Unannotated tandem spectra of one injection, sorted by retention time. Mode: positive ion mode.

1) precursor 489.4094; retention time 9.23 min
| m/z | rel. int. |
|---|---|
| 487.3757 | 100 |
| 487.4127 | 76 |
| 487.3208 | 65 |
| 415.3460 | 42 |
| 403.3530 | 39 |
| 427.3331 | 33 |
| 431.3513 | 33 |
| 487.3329 | 32 |
| 335.1825 | 31 |
| 153.0534 | 29 |
| 461.2517 | 29 |
| 216.9201 | 28 |
| 431.3629 | 27 |
| 441.1920 | 27 |

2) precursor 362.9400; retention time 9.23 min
| m/z | rel. int. |
|---|---|
| 361.2316 | 100 |
| 361.2681 | 99 |
| 109.0970 | 36 |
| 158.9639 | 35 |
| 123.1142 | 28 |
| 123.0391 | 27 |
| 221.1115 | 27 |
| 317.1292 | 26 |
| 172.1040 | 26 |
| 303.1947 | 25 |
| 181.1550 | 25 |
| 330.2018 | 25 |
| 184.1191 | 24 |
| 295.1722 | 23 |

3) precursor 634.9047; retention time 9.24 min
| m/z | rel. int. |
|---|---|
| 226.9513 | 100 |
| 430.9235 | 45 |
| 362.9297 | 37 |
| 631.4310 | 25 |
| 380.2690 | 25 |
| 185.1170 | 24 |
| 266.1756 | 23 |
| 428.8919 | 23 |
| 266.7669 | 22 |
| 271.1178 | 20 |
| 431.9255 | 20 |
| 277.1654 | 20 |
| 631.4963 | 20 |
| 215.1444 | 19 |

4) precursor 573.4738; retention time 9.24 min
| m/z | rel. int. |
|---|---|
| 571.4536 | 100 |
| 257.1547 | 51 |
| 226.9481 | 48 |
| 170.9284 | 45 |
| 183.1023 | 45 |
| 319.2310 | 45 |
| 275.1624 | 44 |
| 459.2961 | 44 |
| 405.3622 | 43 |
| 510.1847 | 43 |
| 517.2823 | 43 |
| 243.9430 | 42 |
| 175.1250 | 41 |
| 322.8971 | 41 |

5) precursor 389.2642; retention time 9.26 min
| m/z | rel. int. |
|---|---|
| 149.0240 | 100 |
| 331.1858 | 73 |
| 306.1738 | 48 |
| 182.1366 | 45 |
| 195.0300 | 42 |
| 333.1883 | 42 |
| 387.3104 | 42 |
| 48.9834 | 40 |
| 335.4154 | 39 |
| 235.1362 | 38 |
| 205.0791 | 37 |
| 387.2398 | 37 |
| 209.0745 | 35 |
| 296.1370 | 35 |

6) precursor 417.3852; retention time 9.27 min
| m/z | rel. int. |
|---|---|
| 415.3636 | 100 |
| 361.1787 | 57 |
| 137.1357 | 49 |
| 374.3156 | 49 |
| 120.9858 | 47 |
| 401.3051 | 45 |
| 329.2730 | 43 |
| 415.0488 | 43 |
| 240.9155 | 42 |
| 371.2337 | 42 |
| 114.0647 | 41 |
| 215.0598 | 41 |
| 249.1801 | 39 |
| 349.1974 | 39 |

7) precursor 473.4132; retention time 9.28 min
| m/z | rel. int. |
|---|---|
| 172.1133 | 100 |
| 471.3775 | 77 |
| 471.3356 | 66 |
| 471.2986 | 60 |
| 116.0515 | 57 |
| 147.1237 | 42 |
| 466.2538 | 42 |
| 417.2463 | 38 |
| 125.1299 | 37 |
| 292.1640 | 36 |
| 319.1031 | 36 |
| 234.1244 | 35 |
| 371.2867 | 35 |
| 189.1274 | 34 |

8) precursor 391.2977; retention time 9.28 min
| m/z | rel. int. |
|---|---|
| 389.2488 | 100 |
| 149.0238 | 81 |
| 389.2972 | 20 |
| 134.1063 | 18 |
| 184.9817 | 17 |
| 207.1081 | 16 |
| 297.1658 | 16 |
| 178.9783 | 15 |
| 349.2281 | 15 |
| 375.0514 | 15 |
| 159.1129 | 14 |
| 373.2266 | 14 |
| 277.1847 | 14 |
| 151.0361 | 13 |

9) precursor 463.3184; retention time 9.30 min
| m/z | rel. int. |
|---|---|
| 461.3233 | 100 |
| 461.3574 | 77 |
| 389.2449 | 69 |
| 443.3477 | 60 |
| 233.1838 | 57 |
| 461.2354 | 57 |
| 337.1719 | 56 |
| 186.0690 | 53 |
| 309.1175 | 48 |
| 349.1095 | 48 |
| 351.1653 | 48 |
| 221.1208 | 46 |
| 375.1984 | 46 |
| 181.1598 | 45 |

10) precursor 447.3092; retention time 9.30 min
| m/z | rel. int. |
|---|---|
| 445.3293 | 100 |
| 445.3482 | 79 |
| 445.2698 | 47 |
| 133.0300 | 41 |
| 443.9603 | 39 |
| 347.2971 | 36 |
| 235.1002 | 35 |
| 384.1880 | 35 |
| 349.2434 | 34 |
| 445.4587 | 33 |
| 203.1773 | 32 |
| 270.1425 | 32 |
| 319.2314 | 32 |
| 177.0507 | 31 |

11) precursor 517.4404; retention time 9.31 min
| m/z | rel. int. |
|---|---|
| 515.4440 | 100 |
| 459.3480 | 34 |
| 449.7791 | 34 |
| 335.2486 | 28 |
| 158.9625 | 27 |
| 164.0796 | 26 |
| 427.3647 | 26 |
| 175.1121 | 25 |
| 175.9479 | 25 |
| 322.1756 | 25 |
| 236.1389 | 24 |
| 362.2126 | 24 |
| 394.0700 | 24 |
| 483.3366 | 23 |

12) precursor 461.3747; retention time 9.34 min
| m/z | rel. int. |
|---|---|
| 459.3396 | 100 |
| 459.4199 | 94 |
| 459.3831 | 83 |
| 401.1870 | 75 |
| 123.1145 | 71 |
| 207.0684 | 69 |
| 277.1455 | 69 |
| 158.0205 | 68 |
| 315.1800 | 68 |
| 415.2403 | 67 |
| 73.8819 | 65 |
| 308.8274 | 64 |
| 331.2558 | 64 |
| 149.1346 | 62 |

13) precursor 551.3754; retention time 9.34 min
| m/z | rel. int. |
|---|---|
| 549.3414 | 100 |
| 198.9667 | 40 |
| 109.0661 | 38 |
| 448.4087 | 38 |
| 179.1731 | 35 |
| 183.1055 | 35 |
| 251.1679 | 35 |
| 429.3835 | 35 |
| 123.1167 | 35 |
| 254.2750 | 35 |
| 288.9112 | 35 |
| 378.2273 | 35 |
| 109.1035 | 34 |
| 135.0856 | 34 |

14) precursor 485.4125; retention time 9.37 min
| m/z | rel. int. |
|---|---|
| 417.3666 | 100 |
| 216.9188 | 50 |
| 123.0415 | 49 |
| 161.0522 | 47 |
| 98.1009 | 46 |
| 277.1726 | 46 |
| 389.2921 | 46 |
| 400.3454 | 46 |
| 109.1013 | 43 |
| 425.2566 | 42 |
| 183.1053 | 40 |
| 387.1979 | 40 |
| 222.0807 | 39 |
| 257.1328 | 39 |

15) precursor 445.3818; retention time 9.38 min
| m/z | rel. int. |
|---|---|
| 385.2656 | 100 |
| 359.2527 | 94 |
| 386.2311 | 85 |
| 153.0808 | 82 |
| 105.0667 | 81 |
| 431.2370 | 77 |
| 193.0814 | 76 |
| 387.3028 | 76 |
| 369.0821 | 73 |
| 375.2910 | 73 |
| 221.0794 | 71 |
| 399.2486 | 71 |
| 235.1643 | 69 |
| 175.0753 | 65 |

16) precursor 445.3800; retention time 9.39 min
| m/z | rel. int. |
|---|---|
| 443.3359 | 100 |
| 99.0414 | 54 |
| 403.2534 | 54 |
| 443.2912 | 54 |
| 317.1684 | 50 |
| 157.9753 | 50 |
| 175.0356 | 47 |
| 359.0487 | 47 |
| 416.0552 | 47 |
| 443.2138 | 47 |
| 123.0414 | 45 |
| 106.9494 | 43 |
| 172.9747 | 42 |
| 139.0794 | 40 |

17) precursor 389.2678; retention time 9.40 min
| m/z | rel. int. |
|---|---|
| 125.1099 | 100 |
| 160.9182 | 89 |
| 371.1916 | 87 |
| 285.1980 | 85 |
| 109.0285 | 77 |
| 137.0565 | 77 |
| 249.1119 | 77 |
| 104.9932 | 75 |
| 271.2622 | 74 |
| 247.0523 | 72 |
| 157.0959 | 70 |
| 281.0654 | 70 |
| 277.1451 | 69 |
| 149.0257 | 67 |

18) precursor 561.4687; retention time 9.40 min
| m/z | rel. int. |
|---|---|
| 559.4622 | 100 |
| 226.9485 | 60 |
| 558.4633 | 59 |
| 559.3669 | 55 |
| 503.3166 | 48 |
| 391.3128 | 47 |
| 277.1617 | 44 |
| 558.4109 | 44 |
| 122.0609 | 43 |
| 211.0885 | 43 |
| 344.0811 | 43 |
| 307.2619 | 41 |
| 278.3027 | 40 |
| 239.1302 | 40 |

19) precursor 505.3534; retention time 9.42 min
| m/z | rel. int. |
|---|---|
| 279.1134 | 100 |
| 457.2854 | 100 |
| 503.2518 | 92 |
| 503.3077 | 88 |
| 461.3602 | 79 |
| 143.0888 | 71 |
| 503.3831 | 67 |
| 503.3911 | 67 |
| 115.0767 | 64 |
| 153.0880 | 64 |
| 226.9445 | 64 |
| 276.0329 | 64 |
| 281.2189 | 64 |
| 333.2144 | 64 |

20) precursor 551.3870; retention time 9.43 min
| m/z | rel. int. |
|---|---|
| 548.3578 | 100 |
| 359.2524 | 78 |
| 548.3932 | 76 |
| 549.3497 | 65 |
| 212.1453 | 50 |
| 265.1831 | 50 |
| 337.2447 | 50 |
| 549.4100 | 50 |
| 519.3403 | 49 |
| 248.9989 | 48 |
| 309.2153 | 48 |
| 489.3231 | 48 |
| 531.4814 | 45 |
| 471.1014 | 44 |

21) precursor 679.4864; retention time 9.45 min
| m/z | rel. int. |
|---|---|
| 221.1115 | 100 |
| 677.4141 | 78 |
| 336.9310 | 76 |
| 325.0071 | 71 |
| 352.2472 | 67 |
| 251.1610 | 63 |
| 289.1473 | 63 |
| 200.9532 | 62 |
| 391.3085 | 62 |
| 273.1172 | 61 |
| 633.4238 | 61 |
| 586.3879 | 59 |
| 181.0184 | 58 |
| 125.1165 | 57 |

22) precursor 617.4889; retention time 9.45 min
| m/z | rel. int. |
|---|---|
| 331.2985 | 100 |
| 117.0923 | 71 |
| 615.4766 | 70 |
| 156.9063 | 66 |
| 428.2573 | 66 |
| 615.5368 | 66 |
| 517.4279 | 65 |
| 583.5045 | 65 |
| 216.9236 | 62 |
| 413.2705 | 62 |
| 116.0737 | 61 |
| 459.2577 | 61 |
| 467.3115 | 59 |
| 237.1060 | 57 |

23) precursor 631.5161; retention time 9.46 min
| m/z | rel. int. |
|---|---|
| 226.9507 | 100 |
| 629.5094 | 49 |
| 459.3942 | 41 |
| 564.4224 | 40 |
| 629.4637 | 40 |
| 157.1058 | 36 |
| 303.9285 | 34 |
| 336.1890 | 32 |
| 318.2502 | 32 |
| 153.0879 | 31 |
| 253.0539 | 31 |
| 473.4107 | 31 |
| 291.8714 | 31 |
| 294.9329 | 31 |

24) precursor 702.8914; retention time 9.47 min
| m/z | rel. int. |
|---|---|
| 226.9501 | 100 |
| 362.9244 | 61 |
| 430.9112 | 29 |
| 699.5112 | 27 |
| 700.4734 | 26 |
| 546.3503 | 22 |
| 433.3632 | 21 |
| 700.9598 | 21 |
| 407.2757 | 20 |
| 363.1898 | 20 |
| 483.8740 | 20 |
| 431.2733 | 19 |
| 663.7790 | 19 |
| 399.1348 | 18 |

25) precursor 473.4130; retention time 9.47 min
| m/z | rel. int. |
|---|---|
| 305.0919 | 100 |
| 172.1117 | 92 |
| 123.0788 | 67 |
| 471.7707 | 64 |
| 235.1341 | 60 |
| 471.3704 | 58 |
| 147.1122 | 56 |
| 402.1706 | 56 |
| 373.2643 | 51 |
| 413.3351 | 51 |
| 116.0525 | 49 |
| 419.2151 | 49 |
| 259.8138 | 48 |
| 387.3068 | 48 |

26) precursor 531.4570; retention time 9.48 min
| m/z | rel. int. |
|---|---|
| 529.4244 | 100 |
| 528.4371 | 63 |
| 529.3813 | 51 |
| 158.9659 | 41 |
| 321.1790 | 40 |
| 275.1570 | 40 |
| 406.3363 | 40 |
| 403.2090 | 36 |
| 429.3700 | 36 |
| 335.2152 | 35 |
| 529.6071 | 35 |
| 160.9988 | 34 |
| 472.3848 | 33 |
| 219.1006 | 33 |

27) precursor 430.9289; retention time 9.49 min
| m/z | rel. int. |
|---|---|
| 226.9525 | 100 |
| 158.9636 | 91 |
| 429.3427 | 25 |
| 123.0549 | 21 |
| 373.3137 | 19 |
| 373.2735 | 19 |
| 251.1283 | 18 |
| 146.1551 | 18 |
| 319.1677 | 18 |
| 366.2773 | 18 |
| 159.9655 | 17 |
| 207.1343 | 17 |
| 329.1220 | 17 |
| 158.8473 | 16 |

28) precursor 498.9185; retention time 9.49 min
| m/z | rel. int. |
|---|---|
| 158.9644 | 100 |
| 226.9511 | 38 |
| 496.8327 | 31 |
| 415.3214 | 29 |
| 223.0905 | 27 |
| 497.3113 | 25 |
| 262.9744 | 25 |
| 318.6843 | 24 |
| 139.0750 | 24 |
| 161.1357 | 24 |
| 250.1060 | 24 |
| 268.0303 | 24 |
| 300.8869 | 23 |
| 196.1050 | 23 |

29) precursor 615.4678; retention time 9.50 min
| m/z | rel. int. |
|---|---|
| 615.4610 | 100 |
| 612.9088 | 50 |
| 613.5151 | 45 |
| 613.4342 | 43 |
| 216.9188 | 32 |
| 612.4283 | 32 |
| 458.4103 | 31 |
| 158.8096 | 29 |
| 319.2246 | 29 |
| 190.0925 | 28 |
| 290.0795 | 28 |
| 377.2640 | 28 |
| 477.7131 | 28 |
| 437.2387 | 27 |

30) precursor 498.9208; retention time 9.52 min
| m/z | rel. int. |
|---|---|
| 226.9523 | 100 |
| 496.3214 | 20 |
| 497.3284 | 15 |
| 158.9636 | 12 |
| 495.7994 | 10 |
| 433.3726 | 10 |
| 387.3743 | 9 |
| 128.1403 | 9 |
| 317.2079 | 9 |
| 496.8316 | 9 |
| 161.0523 | 8 |
| 329.1581 | 8 |
| 255.1167 | 8 |
| 455.1292 | 8 |

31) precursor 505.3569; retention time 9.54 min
| m/z | rel. int. |
|---|---|
| 503.4065 | 100 |
| 503.2841 | 69 |
| 503.3496 | 69 |
| 301.1869 | 63 |
| 442.4056 | 50 |
| 425.8106 | 47 |
| 371.1773 | 46 |
| 399.2388 | 46 |
| 311.2521 | 41 |
| 485.3381 | 41 |
| 181.1552 | 40 |
| 173.0611 | 38 |
| 278.0970 | 38 |
| 137.0938 | 37 |

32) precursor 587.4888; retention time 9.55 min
| m/z | rel. int. |
|---|---|
| 585.4818 | 100 |
| 527.3857 | 45 |
| 193.2030 | 40 |
| 585.3792 | 37 |
| 257.2316 | 35 |
| 585.5395 | 35 |
| 523.3103 | 34 |
| 528.6830 | 33 |
| 207.1058 | 32 |
| 327.0235 | 31 |
| 404.3294 | 30 |
| 584.9054 | 30 |
| 585.8630 | 30 |
| 117.0925 | 29 |

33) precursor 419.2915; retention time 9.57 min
| m/z | rel. int. |
|---|---|
| 417.2848 | 100 |
| 155.0719 | 91 |
| 298.2100 | 91 |
| 169.0912 | 90 |
| 331.3062 | 90 |
| 357.1656 | 88 |
| 315.1848 | 85 |
| 239.2349 | 81 |
| 213.0101 | 80 |
| 306.1501 | 80 |
| 219.1304 | 78 |
| 417.2541 | 76 |
| 191.1034 | 75 |
| 265.2285 | 75 |

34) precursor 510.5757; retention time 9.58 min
| m/z | rel. int. |
|---|---|
| 282.3148 | 100 |
| 455.3935 | 83 |
| 193.1338 | 80 |
| 213.0217 | 79 |
| 508.3391 | 76 |
| 372.2010 | 73 |
| 439.2256 | 69 |
| 205.1537 | 68 |
| 222.1133 | 64 |
| 280.1286 | 64 |
| 430.3321 | 64 |
| 441.3403 | 64 |
| 123.1188 | 63 |
| 285.1679 | 61 |

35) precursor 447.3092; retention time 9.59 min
| m/z | rel. int. |
|---|---|
| 445.2775 | 100 |
| 445.3658 | 91 |
| 107.9690 | 79 |
| 445.3267 | 54 |
| 307.1989 | 50 |
| 108.9515 | 49 |
| 165.0854 | 47 |
| 358.9692 | 46 |
| 125.0962 | 45 |
| 361.1370 | 45 |
| 321.0650 | 43 |
| 445.0338 | 43 |
| 235.1304 | 41 |
| 267.1636 | 41 |

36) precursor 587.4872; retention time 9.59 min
| m/z | rel. int. |
|---|---|
| 585.4791 | 100 |
| 585.3444 | 30 |
| 417.3646 | 27 |
| 499.4879 | 27 |
| 158.9647 | 26 |
| 281.1052 | 22 |
| 319.2381 | 21 |
| 347.2961 | 20 |
| 482.2775 | 20 |
| 298.1202 | 19 |
| 584.3813 | 19 |
| 101.0640 | 19 |
| 529.4719 | 19 |
| 217.1635 | 18 |

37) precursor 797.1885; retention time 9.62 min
| m/z | rel. int. |
|---|---|
| 184.0745 | 100 |
| 226.9532 | 48 |
| 793.5522 | 39 |
| 117.0896 | 37 |
| 487.3891 | 36 |
| 239.0837 | 35 |
| 279.1197 | 33 |
| 442.2961 | 33 |
| 312.1863 | 32 |
| 313.1788 | 32 |
| 631.4664 | 32 |
| 793.3694 | 32 |
| 106.9518 | 30 |
| 307.1568 | 30 |

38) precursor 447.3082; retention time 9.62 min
| m/z | rel. int. |
|---|---|
| 445.3543 | 100 |
| 333.1757 | 73 |
| 389.1616 | 71 |
| 327.1273 | 68 |
| 107.9669 | 67 |
| 429.2049 | 67 |
| 100.0640 | 63 |
| 401.3128 | 63 |
| 320.1952 | 61 |
| 315.2003 | 60 |
| 391.2453 | 60 |
| 106.9497 | 59 |
| 361.2011 | 59 |
| 363.2504 | 59 |

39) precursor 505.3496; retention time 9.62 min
| m/z | rel. int. |
|---|---|
| 503.2826 | 100 |
| 503.4064 | 87 |
| 503.3680 | 81 |
| 403.3128 | 66 |
| 417.3711 | 55 |
| 222.1277 | 52 |
| 502.3775 | 50 |
| 207.0621 | 50 |
| 386.2224 | 49 |
| 503.3218 | 48 |
| 422.8006 | 44 |
| 482.2073 | 44 |
| 174.9353 | 43 |
| 291.8406 | 43 |

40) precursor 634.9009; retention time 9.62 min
| m/z | rel. int. |
|---|---|
| 226.9502 | 100 |
| 633.3939 | 22 |
| 420.4303 | 17 |
| 215.1443 | 17 |
| 291.2256 | 17 |
| 575.4216 | 16 |
| 231.0947 | 16 |
| 631.4841 | 15 |
| 228.9635 | 15 |
| 251.1198 | 15 |
| 322.2856 | 15 |
| 318.3246 | 15 |
| 392.2341 | 15 |
| 633.3534 | 15 |

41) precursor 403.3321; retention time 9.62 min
| m/z | rel. int. |
|---|---|
| 175.9503 | 100 |
| 401.1996 | 97 |
| 123.0457 | 93 |
| 149.1925 | 93 |
| 197.1147 | 88 |
| 123.1141 | 84 |
| 131.0878 | 75 |
| 359.1123 | 75 |
| 401.2555 | 75 |
| 338.1953 | 74 |
| 401.2812 | 74 |
| 155.0345 | 70 |
| 183.1049 | 68 |
| 313.1971 | 68 |

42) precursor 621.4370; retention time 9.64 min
| m/z | rel. int. |
|---|---|
| 619.4075 | 100 |
| 619.3669 | 72 |
| 226.9563 | 49 |
| 618.4604 | 47 |
| 216.9179 | 44 |
| 618.4911 | 42 |
| 298.9176 | 41 |
| 289.1300 | 39 |
| 111.1185 | 39 |
| 331.2039 | 37 |
| 538.5757 | 37 |
| 151.0970 | 33 |
| 487.3691 | 33 |
| 619.4742 | 33 |

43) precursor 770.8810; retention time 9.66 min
| m/z | rel. int. |
|---|---|
| 226.9516 | 100 |
| 430.9065 | 57 |
| 158.9641 | 54 |
| 277.1448 | 40 |
| 258.2762 | 36 |
| 362.9221 | 34 |
| 487.4269 | 34 |
| 303.1066 | 34 |
| 346.9628 | 33 |
| 502.3477 | 32 |
| 329.0417 | 32 |
| 226.8663 | 30 |
| 363.0078 | 30 |
| 377.1922 | 30 |

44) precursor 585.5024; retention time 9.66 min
| m/z | rel. int. |
|---|---|
| 226.9508 | 100 |
| 583.3780 | 99 |
| 583.4639 | 86 |
| 277.1785 | 78 |
| 349.1461 | 71 |
| 463.4343 | 62 |
| 515.4806 | 61 |
| 191.0619 | 60 |
| 445.3717 | 60 |
| 282.3162 | 59 |
| 331.1536 | 58 |
| 499.2566 | 58 |
| 431.3106 | 55 |
| 250.1494 | 54 |

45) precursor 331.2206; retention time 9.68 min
| m/z | rel. int. |
|---|---|
| 329.1869 | 100 |
| 329.1610 | 83 |
| 115.0747 | 79 |
| 206.1501 | 68 |
| 301.0768 | 66 |
| 113.0913 | 54 |
| 323.6923 | 52 |
| 316.1985 | 51 |
| 100.1101 | 46 |
| 150.0938 | 46 |
| 161.1180 | 46 |
| 193.0953 | 46 |
| 57.9417 | 45 |
| 240.2738 | 45 |

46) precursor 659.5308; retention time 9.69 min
| m/z | rel. int. |
|---|---|
| 656.4928 | 100 |
| 657.5240 | 84 |
| 139.0421 | 62 |
| 657.4303 | 60 |
| 408.2534 | 54 |
| 601.5181 | 54 |
| 323.7210 | 52 |
| 361.2362 | 50 |
| 263.1681 | 49 |
| 656.5913 | 49 |
| 346.2374 | 48 |
| 263.1147 | 47 |
| 221.1298 | 45 |
| 226.9449 | 45 |

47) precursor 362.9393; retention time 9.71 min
| m/z | rel. int. |
|---|---|
| 361.2668 | 100 |
| 361.2278 | 92 |
| 158.9631 | 85 |
| 226.9470 | 48 |
| 361.1521 | 35 |
| 123.0441 | 31 |
| 221.1085 | 24 |
| 163.0789 | 24 |
| 301.1278 | 23 |
| 89.0129 | 22 |
| 169.0884 | 21 |
| 166.0688 | 21 |
| 179.0981 | 20 |
| 175.0355 | 19 |

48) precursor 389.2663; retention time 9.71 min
| m/z | rel. int. |
|---|---|
| 387.2232 | 100 |
| 233.1477 | 64 |
| 296.3359 | 61 |
| 170.0837 | 59 |
| 203.0984 | 59 |
| 184.9843 | 57 |
| 331.2115 | 57 |
| 301.1378 | 54 |
| 178.9836 | 52 |
| 330.1692 | 52 |
| 193.0782 | 51 |
| 197.1204 | 51 |
| 245.1070 | 51 |
| 299.2175 | 51 |

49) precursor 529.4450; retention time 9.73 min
| m/z | rel. int. |
|---|---|
| 527.4017 | 100 |
| 104.9994 | 74 |
| 527.3012 | 63 |
| 347.1782 | 59 |
| 343.2215 | 53 |
| 165.0906 | 50 |
| 189.0864 | 48 |
| 487.4538 | 48 |
| 319.2242 | 47 |
| 174.1363 | 46 |
| 498.2792 | 46 |
| 510.2616 | 46 |
| 469.3406 | 45 |
| 137.1311 | 44 |

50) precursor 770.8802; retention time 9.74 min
| m/z | rel. int. |
|---|---|
| 362.9279 | 100 |
| 226.9502 | 77 |
| 430.9081 | 42 |
| 438.3125 | 39 |
| 184.0815 | 34 |
| 551.4103 | 31 |
| 352.9016 | 28 |
| 500.3117 | 28 |
| 208.1349 | 28 |
| 232.1310 | 27 |
| 371.2492 | 27 |
| 441.3261 | 27 |
| 725.4529 | 27 |
| 242.9234 | 26 |

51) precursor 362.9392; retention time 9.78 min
| m/z | rel. int. |
|---|---|
| 361.2726 | 100 |
| 158.9637 | 63 |
| 361.2292 | 57 |
| 361.1664 | 26 |
| 226.9512 | 24 |
| 304.1690 | 23 |
| 111.0791 | 20 |
| 193.0845 | 20 |
| 112.9222 | 20 |
| 139.0493 | 19 |
| 307.2162 | 18 |
| 173.0537 | 18 |
| 247.0999 | 17 |
| 192.0764 | 17 |

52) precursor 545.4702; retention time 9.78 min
| m/z | rel. int. |
|---|---|
| 543.4494 | 100 |
| 543.4648 | 48 |
| 277.1757 | 47 |
| 247.0968 | 45 |
| 457.4269 | 36 |
| 263.1232 | 36 |
| 441.4151 | 36 |
| 528.4401 | 35 |
| 540.7515 | 33 |
| 543.3638 | 32 |
| 527.4514 | 29 |
| 135.0048 | 28 |
| 192.1122 | 28 |
| 386.2748 | 28 |

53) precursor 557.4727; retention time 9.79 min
| m/z | rel. int. |
|---|---|
| 555.4026 | 100 |
| 226.9509 | 79 |
| 554.3779 | 74 |
| 181.0860 | 59 |
| 158.9626 | 57 |
| 317.2154 | 53 |
| 151.1222 | 48 |
| 477.3396 | 45 |
| 555.0256 | 45 |
| 216.9561 | 44 |
| 380.2432 | 44 |
| 555.4702 | 44 |
| 241.0398 | 42 |
| 403.2185 | 42 |

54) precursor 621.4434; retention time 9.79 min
| m/z | rel. int. |
|---|---|
| 226.9514 | 100 |
| 619.4403 | 81 |
| 619.4066 | 81 |
| 175.1388 | 76 |
| 216.9218 | 57 |
| 619.3685 | 43 |
| 618.3918 | 42 |
| 135.0811 | 37 |
| 256.8493 | 37 |
| 169.0606 | 36 |
| 343.3071 | 33 |
| 383.1830 | 33 |
| 73.0053 | 32 |
| 191.1782 | 32 |

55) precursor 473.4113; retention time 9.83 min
| m/z | rel. int. |
|---|---|
| 116.0525 | 100 |
| 172.1158 | 97 |
| 197.1370 | 66 |
| 471.3484 | 61 |
| 471.3062 | 55 |
| 177.8669 | 51 |
| 250.2091 | 50 |
| 403.2508 | 50 |
| 262.8961 | 49 |
| 373.3070 | 48 |
| 168.1476 | 47 |
| 341.1334 | 45 |
| 415.3363 | 45 |
| 128.1448 | 44 |

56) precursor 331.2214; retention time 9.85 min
| m/z | rel. int. |
|---|---|
| 236.1231 | 100 |
| 154.9799 | 96 |
| 91.0562 | 91 |
| 129.9804 | 89 |
| 304.1955 | 81 |
| 144.0807 | 77 |
| 273.1499 | 77 |
| 113.0973 | 74 |
| 260.8348 | 72 |
| 163.0153 | 68 |
| 121.1039 | 62 |
| 263.1189 | 60 |
| 292.7151 | 60 |
| 329.1971 | 60 |

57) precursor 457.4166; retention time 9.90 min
| m/z | rel. int. |
|---|---|
| 149.0914 | 100 |
| 112.1174 | 93 |
| 255.1224 | 90 |
| 414.2534 | 90 |
| 455.2731 | 90 |
| 307.1431 | 83 |
| 137.1357 | 78 |
| 315.2712 | 78 |
| 188.1460 | 77 |
| 102.8910 | 75 |
| 131.9576 | 75 |
| 400.2531 | 75 |
| 189.1520 | 73 |
| 201.1113 | 72 |

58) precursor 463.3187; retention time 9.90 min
| m/z | rel. int. |
|---|---|
| 461.3488 | 100 |
| 461.2722 | 97 |
| 137.0553 | 81 |
| 403.2851 | 76 |
| 307.2582 | 70 |
| 289.2252 | 68 |
| 125.9438 | 63 |
| 123.0811 | 62 |
| 323.1082 | 62 |
| 150.0983 | 61 |
| 305.1372 | 61 |
| 357.1991 | 61 |
| 167.0629 | 58 |
| 329.1841 | 58 |

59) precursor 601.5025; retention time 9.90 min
| m/z | rel. int. |
|---|---|
| 599.5076 | 100 |
| 226.9510 | 85 |
| 599.4685 | 60 |
| 431.3825 | 49 |
| 158.9638 | 39 |
| 329.2358 | 37 |
| 599.4094 | 33 |
| 557.4882 | 32 |
| 315.1687 | 29 |
| 207.0651 | 27 |
| 345.1856 | 27 |
| 488.3942 | 26 |
| 598.9178 | 26 |
| 501.4224 | 25 |

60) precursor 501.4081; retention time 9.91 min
| m/z | rel. int. |
|---|---|
| 158.9638 | 100 |
| 501.4084 | 31 |
| 499.4112 | 29 |
| 226.9487 | 21 |
| 371.1722 | 14 |
| 289.2489 | 14 |
| 417.2575 | 14 |
| 90.9846 | 13 |
| 172.1092 | 13 |
| 277.1681 | 12 |
| 262.0258 | 12 |
| 429.3001 | 12 |
| 470.2807 | 12 |
| 138.0906 | 12 |

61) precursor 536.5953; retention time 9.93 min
| m/z | rel. int. |
|---|---|
| 534.3896 | 100 |
| 533.4494 | 94 |
| 533.3653 | 91 |
| 151.1457 | 85 |
| 534.3610 | 84 |
| 279.2953 | 81 |
| 446.3771 | 78 |
| 283.3177 | 76 |
| 230.9338 | 73 |
| 214.1086 | 72 |
| 166.0555 | 70 |
| 323.1859 | 69 |
| 119.0861 | 67 |
| 144.0899 | 67 |

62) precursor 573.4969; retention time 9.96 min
| m/z | rel. int. |
|---|---|
| 571.4662 | 100 |
| 571.4086 | 50 |
| 487.4191 | 46 |
| 181.0797 | 30 |
| 515.4507 | 28 |
| 166.0571 | 27 |
| 474.4455 | 25 |
| 172.1193 | 25 |
| 387.7372 | 25 |
| 177.0872 | 24 |
| 249.1137 | 24 |
| 570.7293 | 24 |
| 195.0632 | 23 |
| 471.8047 | 23 |

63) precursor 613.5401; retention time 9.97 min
| m/z | rel. int. |
|---|---|
| 611.5178 | 100 |
| 611.4411 | 75 |
| 484.3677 | 61 |
| 282.3216 | 59 |
| 309.1234 | 55 |
| 230.0948 | 52 |
| 231.2132 | 51 |
| 607.2523 | 51 |
| 554.5886 | 50 |
| 609.7513 | 50 |
| 577.3677 | 48 |
| 611.5741 | 48 |
| 45.0112 | 47 |
| 235.9035 | 47 |

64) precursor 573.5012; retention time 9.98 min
| m/z | rel. int. |
|---|---|
| 571.4686 | 100 |
| 98.0693 | 21 |
| 215.1418 | 20 |
| 232.9051 | 19 |
| 301.1754 | 19 |
| 115.0811 | 18 |
| 570.8676 | 17 |
| 376.2555 | 16 |
| 387.2605 | 16 |
| 363.2242 | 15 |
| 390.2665 | 15 |
| 514.4427 | 15 |
| 151.0363 | 15 |
| 264.1310 | 15 |

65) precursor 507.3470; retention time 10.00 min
| m/z | rel. int. |
|---|---|
| 505.3351 | 100 |
| 504.3056 | 23 |
| 135.1155 | 21 |
| 109.1034 | 19 |
| 505.4187 | 17 |
| 504.4216 | 13 |
| 221.1059 | 12 |
| 264.2020 | 12 |
| 155.0694 | 12 |
| 95.8722 | 11 |
| 151.1415 | 11 |
| 454.7693 | 11 |
| 371.1538 | 11 |
| 123.0437 | 11 |

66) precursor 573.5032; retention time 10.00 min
| m/z | rel. int. |
|---|---|
| 571.4741 | 100 |
| 473.4416 | 46 |
| 485.4199 | 33 |
| 571.4268 | 33 |
| 310.9081 | 30 |
| 570.3612 | 29 |
| 232.0249 | 26 |
| 181.0802 | 26 |
| 153.0592 | 24 |
| 458.3800 | 24 |
| 504.3533 | 23 |
| 207.1312 | 22 |
| 235.1276 | 22 |
| 457.4345 | 22 |

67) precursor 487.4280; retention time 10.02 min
| m/z | rel. int. |
|---|---|
| 485.3946 | 100 |
| 485.3471 | 85 |
| 471.1827 | 48 |
| 175.1380 | 47 |
| 161.0568 | 45 |
| 484.3248 | 44 |
| 445.2812 | 40 |
| 177.1615 | 39 |
| 387.2086 | 39 |
| 429.3199 | 39 |
| 193.0864 | 39 |
| 359.2518 | 39 |
| 401.3325 | 39 |
| 419.3004 | 39 |

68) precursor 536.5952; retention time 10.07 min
| m/z | rel. int. |
|---|---|
| 283.3144 | 100 |
| 534.3947 | 85 |
| 534.3480 | 81 |
| 534.4398 | 65 |
| 251.1539 | 64 |
| 445.2802 | 60 |
| 172.0930 | 59 |
| 181.1598 | 57 |
| 261.1880 | 54 |
| 506.2929 | 54 |
| 533.3298 | 54 |
| 430.2725 | 53 |
| 189.1158 | 52 |
| 107.0854 | 51 |

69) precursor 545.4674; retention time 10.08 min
| m/z | rel. int. |
|---|---|
| 545.4606 | 100 |
| 543.4376 | 72 |
| 543.3992 | 65 |
| 123.1160 | 54 |
| 543.3258 | 34 |
| 457.4365 | 32 |
| 333.2704 | 31 |
| 122.9791 | 27 |
| 177.0896 | 27 |
| 333.9801 | 25 |
| 410.2201 | 25 |
| 191.0861 | 24 |
| 208.9446 | 24 |
| 261.1526 | 24 |

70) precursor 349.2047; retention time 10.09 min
| m/z | rel. int. |
|---|---|
| 347.2053 | 100 |
| 227.1781 | 62 |
| 123.0788 | 58 |
| 289.1486 | 51 |
| 291.1458 | 51 |
| 95.0863 | 50 |
| 121.1039 | 47 |
| 124.0456 | 42 |
| 334.1882 | 42 |
| 347.0478 | 42 |
| 193.0864 | 39 |
| 152.9351 | 38 |
| 347.6673 | 38 |
| 291.1949 | 37 |

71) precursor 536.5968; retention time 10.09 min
| m/z | rel. int. |
|---|---|
| 282.3176 | 100 |
| 254.2861 | 86 |
| 533.3486 | 77 |
| 349.2612 | 71 |
| 534.5697 | 69 |
| 307.0556 | 60 |
| 533.4901 | 60 |
| 137.1332 | 57 |
| 349.2314 | 57 |
| 492.5459 | 56 |
| 431.3930 | 54 |
| 110.1096 | 53 |
| 153.0533 | 53 |
| 268.3130 | 53 |

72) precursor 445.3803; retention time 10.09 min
| m/z | rel. int. |
|---|---|
| 443.3464 | 100 |
| 443.2057 | 89 |
| 338.9972 | 85 |
| 259.2333 | 81 |
| 122.9750 | 74 |
| 124.0434 | 72 |
| 335.1604 | 72 |
| 141.0862 | 68 |
| 177.1297 | 68 |
| 336.1230 | 68 |
| 443.2767 | 68 |
| 331.2693 | 67 |
| 243.9335 | 65 |
| 271.1536 | 65 |

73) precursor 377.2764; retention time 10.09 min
| m/z | rel. int. |
|---|---|
| 375.2465 | 100 |
| 377.2724 | 95 |
| 148.1150 | 91 |
| 195.0661 | 80 |
| 233.1149 | 80 |
| 277.1413 | 80 |
| 331.1859 | 80 |
| 315.1826 | 78 |
| 223.0690 | 76 |
| 375.2806 | 75 |
| 263.1737 | 73 |
| 275.1602 | 71 |
| 375.3286 | 71 |
| 289.1809 | 69 |

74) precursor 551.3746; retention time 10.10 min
| m/z | rel. int. |
|---|---|
| 548.4617 | 100 |
| 418.1805 | 71 |
| 272.9986 | 64 |
| 113.0577 | 59 |
| 270.2760 | 59 |
| 511.3088 | 59 |
| 277.0651 | 58 |
| 153.0952 | 57 |
| 549.8560 | 57 |
| 280.1347 | 56 |
| 165.0903 | 55 |
| 227.9557 | 54 |
| 121.0711 | 53 |
| 549.4752 | 52 |

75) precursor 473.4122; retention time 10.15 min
| m/z | rel. int. |
|---|---|
| 471.3635 | 100 |
| 415.3634 | 53 |
| 109.0994 | 46 |
| 132.9889 | 44 |
| 111.0435 | 42 |
| 293.1365 | 42 |
| 193.0983 | 41 |
| 97.0649 | 40 |
| 195.1142 | 40 |
| 329.2054 | 37 |
| 413.2477 | 37 |
| 171.0773 | 36 |
| 224.0073 | 36 |
| 321.2302 | 36 |

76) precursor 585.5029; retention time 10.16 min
| m/z | rel. int. |
|---|---|
| 583.4565 | 100 |
| 375.3265 | 96 |
| 282.3152 | 95 |
| 226.9522 | 76 |
| 243.9383 | 70 |
| 487.4120 | 63 |
| 193.0813 | 57 |
| 583.4757 | 56 |
| 516.4450 | 55 |
| 527.4539 | 54 |
| 252.1309 | 53 |
| 583.8952 | 49 |
| 408.2696 | 47 |
| 175.1360 | 46 |

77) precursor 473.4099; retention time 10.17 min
| m/z | rel. int. |
|---|---|
| 172.1149 | 100 |
| 471.3205 | 82 |
| 361.1077 | 68 |
| 116.0548 | 54 |
| 471.3740 | 52 |
| 413.3687 | 46 |
| 158.9652 | 45 |
| 263.1359 | 42 |
| 233.1166 | 41 |
| 403.3141 | 40 |
| 404.1979 | 40 |
| 247.1028 | 39 |
| 137.0097 | 35 |
| 187.0751 | 35 |

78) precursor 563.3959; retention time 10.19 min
| m/z | rel. int. |
|---|---|
| 226.9505 | 100 |
| 561.3584 | 23 |
| 158.9643 | 22 |
| 561.4485 | 21 |
| 561.4046 | 19 |
| 347.1831 | 15 |
| 560.5258 | 14 |
| 520.5786 | 14 |
| 561.4861 | 13 |
| 289.0606 | 12 |
| 203.0275 | 10 |
| 561.8580 | 10 |
| 315.2054 | 10 |
| 447.9587 | 10 |

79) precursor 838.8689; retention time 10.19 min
| m/z | rel. int. |
|---|---|
| 362.9268 | 100 |
| 226.9532 | 56 |
| 430.9146 | 46 |
| 498.9006 | 31 |
| 566.9000 | 29 |
| 179.1042 | 26 |
| 529.3883 | 22 |
| 324.9116 | 21 |
| 529.4466 | 21 |
| 305.1489 | 19 |
| 363.2674 | 19 |
| 336.2889 | 19 |
| 244.1773 | 18 |
| 588.2957 | 18 |

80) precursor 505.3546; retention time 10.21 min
| m/z | rel. int. |
|---|---|
| 503.2956 | 100 |
| 503.3415 | 99 |
| 503.4106 | 98 |
| 503.3537 | 84 |
| 503.3927 | 84 |
| 445.3646 | 77 |
| 485.4006 | 76 |
| 305.2530 | 66 |
| 502.3940 | 64 |
| 503.3244 | 59 |
| 502.4434 | 57 |
| 184.8902 | 50 |
| 377.2954 | 50 |
| 457.2780 | 47 |

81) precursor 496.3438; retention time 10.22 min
| m/z | rel. int. |
|---|---|
| 226.9524 | 100 |
| 494.5666 | 32 |
| 158.9653 | 18 |
| 494.3170 | 17 |
| 123.0469 | 14 |
| 427.3037 | 13 |
| 493.2919 | 12 |
| 313.1730 | 12 |
| 139.0657 | 11 |
| 264.2123 | 11 |
| 115.0813 | 11 |
| 159.0055 | 11 |
| 349.1511 | 11 |
| 136.1566 | 10 |

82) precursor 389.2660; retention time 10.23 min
| m/z | rel. int. |
|---|---|
| 387.2337 | 100 |
| 263.1160 | 64 |
| 265.1280 | 59 |
| 251.1296 | 58 |
| 303.2490 | 58 |
| 331.2046 | 52 |
| 272.1447 | 50 |
| 307.1921 | 50 |
| 222.1606 | 45 |
| 195.0998 | 44 |
| 328.7425 | 43 |
| 319.0747 | 42 |
| 323.2479 | 42 |
| 359.2071 | 42 |

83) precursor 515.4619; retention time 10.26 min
| m/z | rel. int. |
|---|---|
| 513.4323 | 100 |
| 121.1020 | 86 |
| 455.3725 | 79 |
| 513.3537 | 74 |
| 158.9653 | 69 |
| 226.9480 | 69 |
| 457.3932 | 66 |
| 147.1263 | 63 |
| 137.0613 | 62 |
| 377.1556 | 62 |
| 197.0816 | 58 |
| 482.8117 | 58 |
| 111.0034 | 56 |
| 193.0786 | 56 |

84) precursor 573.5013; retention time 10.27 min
| m/z | rel. int. |
|---|---|
| 571.4774 | 100 |
| 226.9516 | 30 |
| 429.3750 | 20 |
| 123.0404 | 17 |
| 473.4315 | 17 |
| 558.4952 | 16 |
| 571.3588 | 16 |
| 203.1433 | 16 |
| 307.1401 | 16 |
| 571.8650 | 16 |
| 311.9479 | 15 |
| 289.2494 | 14 |
| 417.3720 | 14 |
| 165.0959 | 14 |

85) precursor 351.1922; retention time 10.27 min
| m/z | rel. int. |
|---|---|
| 349.1854 | 100 |
| 155.0670 | 31 |
| 183.0596 | 31 |
| 197.0844 | 30 |
| 349.2732 | 30 |
| 285.1008 | 30 |
| 148.9377 | 29 |
| 237.1034 | 29 |
| 261.2149 | 29 |
| 264.1698 | 29 |
| 193.0842 | 27 |
| 179.0665 | 26 |
| 157.9979 | 25 |
| 262.1873 | 25 |

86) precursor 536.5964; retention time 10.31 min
| m/z | rel. int. |
|---|---|
| 299.0592 | 100 |
| 149.0462 | 94 |
| 300.0646 | 74 |
| 254.2901 | 63 |
| 281.0508 | 62 |
| 534.4517 | 54 |
| 415.0379 | 52 |
| 147.0637 | 49 |
| 221.0877 | 48 |
| 283.0459 | 47 |
| 361.0211 | 39 |
| 284.2921 | 38 |
| 416.0422 | 38 |
| 341.0166 | 34 |

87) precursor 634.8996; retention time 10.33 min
| m/z | rel. int. |
|---|---|
| 226.9521 | 100 |
| 158.9638 | 40 |
| 362.9256 | 15 |
| 632.5605 | 15 |
| 294.9352 | 13 |
| 631.4289 | 13 |
| 632.4253 | 13 |
| 206.0904 | 10 |
| 235.1039 | 10 |
| 223.1057 | 9 |
| 322.1978 | 9 |
| 361.2596 | 9 |
| 633.3552 | 9 |
| 387.3006 | 9 |

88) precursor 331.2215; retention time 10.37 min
| m/z | rel. int. |
|---|---|
| 329.2164 | 100 |
| 273.1451 | 94 |
| 329.1942 | 67 |
| 105.0708 | 64 |
| 299.1559 | 64 |
| 271.1181 | 60 |
| 125.0187 | 52 |
| 263.1258 | 52 |
| 265.1248 | 52 |
| 315.1973 | 52 |
| 125.0520 | 51 |
| 147.1166 | 51 |
| 121.9599 | 50 |
| 137.0612 | 50 |

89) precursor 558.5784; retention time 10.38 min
| m/z | rel. int. |
|---|---|
| 555.4659 | 100 |
| 226.9563 | 92 |
| 556.4686 | 67 |
| 515.3044 | 53 |
| 220.1569 | 49 |
| 216.9241 | 47 |
| 287.1577 | 47 |
| 497.3867 | 46 |
| 244.1765 | 42 |
| 218.9187 | 41 |
| 291.2328 | 38 |
| 405.2042 | 38 |
| 148.9570 | 38 |
| 405.3506 | 38 |

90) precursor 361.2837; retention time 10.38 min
| m/z | rel. int. |
|---|---|
| 158.9615 | 100 |
| 226.9485 | 48 |
| 236.0869 | 35 |
| 123.0591 | 32 |
| 265.1054 | 31 |
| 164.0744 | 31 |
| 320.3311 | 30 |
| 190.9851 | 29 |
| 305.1932 | 29 |
| 193.0813 | 28 |
| 222.0806 | 28 |
| 227.0885 | 27 |
| 301.1897 | 27 |
| 90.9786 | 26 |

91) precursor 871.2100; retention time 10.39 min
| m/z | rel. int. |
|---|---|
| 430.9098 | 100 |
| 226.9520 | 97 |
| 869.6864 | 79 |
| 867.6482 | 68 |
| 362.9231 | 65 |
| 805.5432 | 55 |
| 303.1071 | 51 |
| 869.6339 | 50 |
| 868.6041 | 46 |
| 97.0627 | 45 |
| 333.1636 | 44 |
| 333.2980 | 44 |
| 462.9894 | 43 |
| 135.0068 | 42 |

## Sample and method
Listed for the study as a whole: Acropora, Porites
Mass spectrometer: maXis
Study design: Coral holobionts on remote reef islands were sampled along transects across the interface with competing algae or other corals. Samples A to E run from coral, through the interaction zone, into the competitor. The study tests how self versus non-self interactions change the coral metabolome.
Extract: 70% methanol
Setting: Starbuck island
Material: coral or algae tissue disc
Method: maXis qTOF positive mode
Transect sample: A
Study: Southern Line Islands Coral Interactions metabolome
